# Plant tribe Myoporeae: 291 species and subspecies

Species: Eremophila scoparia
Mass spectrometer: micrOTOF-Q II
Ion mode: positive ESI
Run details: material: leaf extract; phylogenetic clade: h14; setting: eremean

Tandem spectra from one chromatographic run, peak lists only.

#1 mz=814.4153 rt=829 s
above 20% of base peak: 389.197,407.204,408.208
5-20%: 373.206,391.205,390.203,333.140,329.173,347.182,315.124,311.163,315.202,374.228,449.229

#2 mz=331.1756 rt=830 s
above 20% of base peak: 109.102,205.087
5-20%: 191.069,313.177,159.082,217.084,229.088,187.076,110.104,69.071,257.121,67.056,203.071,243.101

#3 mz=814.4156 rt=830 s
above 20% of base peak: 389.198,407.206,390.199
5-20%: 408.209,315.122,333.135,373.205,329.172,391.202,347.178,371.226,273.110,311.162,371.180

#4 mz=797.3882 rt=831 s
above 20% of base peak: 389.195,407.206,390.201
5-20%: 408.210,315.124,329.172,373.198,273.110,311.165,391.206,333.130,371.188,347.182
below 5%: 330.175

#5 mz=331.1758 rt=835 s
above 20% of base peak: 109.102
5-20%: 229.087,205.086,313.181,67.055,187.074,110.105,243.104,159.082,217.088,81.070,231.101,83.086
below 5%: 228.077

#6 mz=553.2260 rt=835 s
above 20% of base peak: 295.169,163.041,225.128,355.194,109.101,313.179,373.202,191.073,296.176,356.197,205.083,95.086,203.072,229.090

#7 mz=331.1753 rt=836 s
above 20% of base peak: 109.101
5-20%: 67.053,313.178,229.084,205.087,243.102,187.076,81.070,110.104,217.087,231.104,239.105
below 5%: 225.093,257.118

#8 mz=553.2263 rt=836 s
above 20% of base peak: 295.170,163.040,355.191,191.071,109.101,373.201,313.179,225.126,205.085,123.119,95.087,203.070,296.176,243.101

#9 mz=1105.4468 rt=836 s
above 20% of base peak: 553.241,373.201,554.251,313.180
5-20%: 355.189,535.232,163.039,374.205,536.250,109.103,555.238
below 5%: 391.215,314.181,356.197

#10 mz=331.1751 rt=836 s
above 20% of base peak: 109.101
5-20%: 205.086,313.181,229.088,67.055,159.080,187.075,110.104,81.068,243.103
below 5%: 228.080,231.103,217.087,257.116

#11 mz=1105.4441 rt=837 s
above 20% of base peak: 553.242,373.201,554.244,355.190
5-20%: 313.180,535.223,163.037,109.102,391.206,374.201,314.179,555.236
below 5%: 536.225,203.067

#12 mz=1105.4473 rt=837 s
above 20% of base peak: 553.243,373.199,554.245,313.179,355.191
5-20%: 535.229,163.038,109.102,536.240,555.260
below 5%: 391.217,356.194,314.186,191.068

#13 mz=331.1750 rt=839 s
above 20% of base peak: 109.102
5-20%: 205.086,67.054,313.180,229.086,187.075,110.104,159.081,81.070,243.101
below 5%: 230.092,217.088,228.078,231.102

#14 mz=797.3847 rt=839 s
above 20% of base peak: 389.197,407.207,373.200,408.216
5-20%: 390.197,311.163,391.207,315.123,329.179,371.184,333.127,312.173,273.112
below 5%: 347.177

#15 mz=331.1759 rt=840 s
above 20% of base peak: 109.101
5-20%: 67.054,205.086,313.180,229.087,110.105,187.076,243.101,159.081,81.070,231.101
below 5%: 217.086,261.112,228.079

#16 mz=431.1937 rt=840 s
above 20% of base peak: 255.099,357.136
5-20%: 256.109,237.088,315.121,297.111,211.109,311.160,313.177,311.201,294.155,297.163,293.154,358.163

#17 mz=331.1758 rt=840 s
above 20% of base peak: 109.101
5-20%: 313.180,205.086,67.055,229.085,110.105,187.075,243.103,81.070,159.080,217.085
below 5%: 231.101,83.086,261.113

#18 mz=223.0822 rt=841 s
above 20% of base peak: 159.081,187.076,119.049,91.055
5-20%: 131.085,205.086,188.080,145.064,132.096,160.082,177.083,206.086,177.053,129.069

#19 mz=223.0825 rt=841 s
above 20% of base peak: 159.081,187.076,119.049,131.087,91.052,205.085
5-20%: 83.015,177.088,160.082,206.094,188.077,177.055,144.058,145.065

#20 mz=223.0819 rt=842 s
above 20% of base peak: 159.081,187.077,119.051,131.085
5-20%: 205.089,83.013,160.084,177.091,188.075,91.057,116.062,121.061,147.081,190.065

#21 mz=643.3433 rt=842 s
above 20% of base peak: 313.179,314.184
5-20%: 329.180,311.164
below 5%: 330.179,221.086,331.185,312.172

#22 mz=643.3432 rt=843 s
above 20% of base peak: 313.179,314.184
5-20%: 329.178,311.162
below 5%: 315.182,221.082,281.149,330.180,331.189

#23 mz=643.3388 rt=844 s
above 20% of base peak: 313.179,314.187
5-20%: 329.173,311.165,281.150,221.079
below 5%: 331.203,330.182

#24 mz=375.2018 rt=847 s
above 20% of base peak: 315.196,227.143,297.184,316.199
5-20%: 298.187,159.080,269.191,228.145,279.166,171.079,213.126,315.285,187.077,279.241

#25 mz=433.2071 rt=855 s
above 20% of base peak: 225.127,295.169,296.171,313.178
5-20%: 253.156,211.110,226.130,197.098,183.079,355.188,239.115,191.067,203.069,373.184

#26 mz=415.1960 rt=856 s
above 20% of base peak: 225.129,295.171,197.097,211.111,239.105,183.084,253.153,267.171,253.122,296.173,212.113,226.125
5-20%: 253.196,313.176

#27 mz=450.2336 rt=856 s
above 20% of base peak: 295.170,225.129,296.171,313.179,355.191,433.226
5-20%: 109.101,191.070,197.099,253.121,253.150,356.194,245.113,183.087

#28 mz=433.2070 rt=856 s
above 20% of base peak: 295.169,225.128,313.178,267.177,239.108
5-20%: 355.189,183.081,296.175,253.129,197.096,211.111,95.086,226.132,277.162

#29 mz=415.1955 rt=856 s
above 20% of base peak: 225.128,295.169,197.095,183.083,211.113,239.107
5-20%: 267.173,253.158,226.131,313.179,253.123,296.172,227.105,159.081

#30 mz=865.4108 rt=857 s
above 20% of base peak: 433.221,415.210,434.226,416.216
5-20%: 355.190,313.179,295.169,373.203,356.194
below 5%: 314.183,109.101,435.231,417.212

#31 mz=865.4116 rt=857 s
above 20% of base peak: 433.222,415.211,434.226,416.215,355.189
5-20%: 313.179,295.169,373.199,109.101
below 5%: 356.196,314.185,435.229,296.171

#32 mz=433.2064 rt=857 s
above 20% of base peak: 295.169,225.127,296.173,313.182,239.108,267.172
5-20%: 355.188,253.124,253.156,277.158,211.113,183.081,197.099,95.086

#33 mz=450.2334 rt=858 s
above 20% of base peak: 295.170,225.129,313.179,296.171,355.191
5-20%: 239.107,415.212,267.170,253.153,109.103,253.123,183.081,314.179,433.225

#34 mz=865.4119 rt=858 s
above 20% of base peak: 433.222,415.212,434.226,416.215,355.190
5-20%: 313.180,295.170,373.202,109.102
below 5%: 356.195,314.182,435.227

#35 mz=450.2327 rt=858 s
above 20% of base peak: 295.168,225.126,296.174,355.191
5-20%: 109.104,313.180,239.108,191.071,415.222,433.218,226.128,267.177,373.204,253.154

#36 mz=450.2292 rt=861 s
above 20% of base peak: 295.167,225.129,313.182,109.101,355.193,296.178
5-20%: 415.210,203.072,433.218,191.068,239.110,205.087,253.119,253.163

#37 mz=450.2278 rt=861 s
above 20% of base peak: 295.170,313.180,355.188,225.126,296.175,433.220
5-20%: 415.212,267.171,109.102,239.107,191.069,373.209,197.095,226.129

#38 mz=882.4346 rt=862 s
above 20% of base peak: 433.223,450.248,415.210,434.224,451.249
5-20%: 416.216,313.173,355.189,373.204,435.229
below 5%: 452.288,314.179,417.218

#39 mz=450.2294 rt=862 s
above 20% of base peak: 295.171,225.125,355.190,313.177,296.171
5-20%: 373.203,433.223,415.211,253.125,211.108,191.070,203.075,197.098,239.111

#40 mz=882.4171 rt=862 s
above 20% of base peak: 433.221,450.247,415.210,451.256,434.226
5-20%: 416.215,313.182,355.191,373.199,452.264
below 5%: 314.180,435.217

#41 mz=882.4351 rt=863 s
above 20% of base peak: 433.220,450.248,415.212,451.253,434.225
5-20%: 416.217,313.178,355.188
below 5%: 314.176,435.230,373.199,417.217,295.160

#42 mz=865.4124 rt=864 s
above 20% of base peak: 433.221,415.211,434.225,416.214,355.190
5-20%: 313.179,295.169,373.200
below 5%: 109.101,356.193,314.182,435.227,417.216

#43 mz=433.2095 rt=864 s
above 20% of base peak: 295.169,225.127,313.178,296.173
5-20%: 239.107,211.112,267.172,183.080,197.097,253.156,253.123,355.190,226.129,191.071

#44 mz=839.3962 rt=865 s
above 20% of base peak: 821.401,822.418,431.205,449.212,373.200
5-20%: 311.169,803.413,391.214,389.194,823.405,357.140,371.182,315.117,355.199

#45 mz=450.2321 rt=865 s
above 20% of base peak: 295.170,225.128,313.178,296.172
5-20%: 355.191,433.218,415.211,109.101,253.155,267.171,191.074,253.128,95.086,239.106

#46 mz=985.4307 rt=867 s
above 20% of base peak: 373.200,355.190,313.178,535.227,553.238,163.038,391.210,374.202,314.183
5-20%: 109.102,392.211,433.222,415.224,554.248

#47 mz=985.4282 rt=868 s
above 20% of base peak: 373.201,355.191,391.218,535.225,313.185,109.102,163.038,554.246,553.245,314.182,356.194,536.241
5-20%: 295.167,374.201

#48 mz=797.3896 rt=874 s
above 20% of base peak: 329.171,347.183,391.213,389.196
5-20%: 373.206,311.164,330.181,295.170,313.189,407.206,374.205,255.098,205.076,319.179

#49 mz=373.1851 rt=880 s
above 20% of base peak: 257.118,123.118,109.102,177.054,201.054,243.102,215.071,313.182,203.070,189.058,69.068,229.087,159.080,213.129

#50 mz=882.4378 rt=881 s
above 20% of base peak: 313.179,450.249,373.200,433.223,451.250,314.184
5-20%: 189.058,415.213,374.199,434.225,123.117
below 5%: 452.260,125.133,285.156

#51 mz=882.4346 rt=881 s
above 20% of base peak: 450.249,313.180,373.203,433.219,451.254
5-20%: 314.183,189.058,434.231,415.210,374.206,123.117
below 5%: 203.063,452.258,315.178

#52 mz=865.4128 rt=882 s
above 20% of base peak: 313.179,314.183
5-20%: 373.198,189.055,433.222,415.212,285.148,355.189,123.118
below 5%: 203.069,374.200,416.215,434.228,257.117

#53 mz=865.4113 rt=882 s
above 20% of base peak: 313.180,314.183
5-20%: 189.054,373.198,433.223,415.209,285.149,123.117
below 5%: 203.071,374.209,109.103,355.187,434.220,416.212

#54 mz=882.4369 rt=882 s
above 20% of base peak: 313.178,450.248,373.201,433.219
5-20%: 451.249,189.054,314.182,374.207
below 5%: 249.073,415.213,123.116,434.224,452.250,285.146

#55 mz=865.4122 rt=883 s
above 20% of base peak: 313.180
5-20%: 314.182,189.055,373.201,433.221,415.209,123.116,285.151
below 5%: 355.186,203.071,217.088,109.102,374.207,434.225

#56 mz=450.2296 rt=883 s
above 20% of base peak: 145.065,189.055,313.178,123.118,295.169,109.102,215.071,201.061,257.118,203.071,81.070
5-20%: 243.103,95.085,245.115

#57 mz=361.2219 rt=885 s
above 20% of base peak: 173.096,213.128,199.112,283.206,201.127,227.141,161.098,171.080,185.097,159.080,69.070,175.113,187.115,109.101

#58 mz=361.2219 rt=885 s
above 20% of base peak: 173.095,213.128,199.112,185.095,283.206,161.097,227.143,159.080,171.082,175.112,201.129,69.069
5-20%: 109.101,214.131

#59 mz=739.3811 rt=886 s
above 20% of base peak: 331.189,349.203,313.176,332.190
5-20%: 391.209,373.210,350.199,374.203,295.179
below 5%: 275.129,271.129,203.064,329.181,392.214

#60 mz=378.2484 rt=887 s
above 20% of base peak: 283.203,173.096,213.129,227.145,161.097,199.110,171.080,159.079,175.111,69.069,187.113,201.129,284.213,109.100
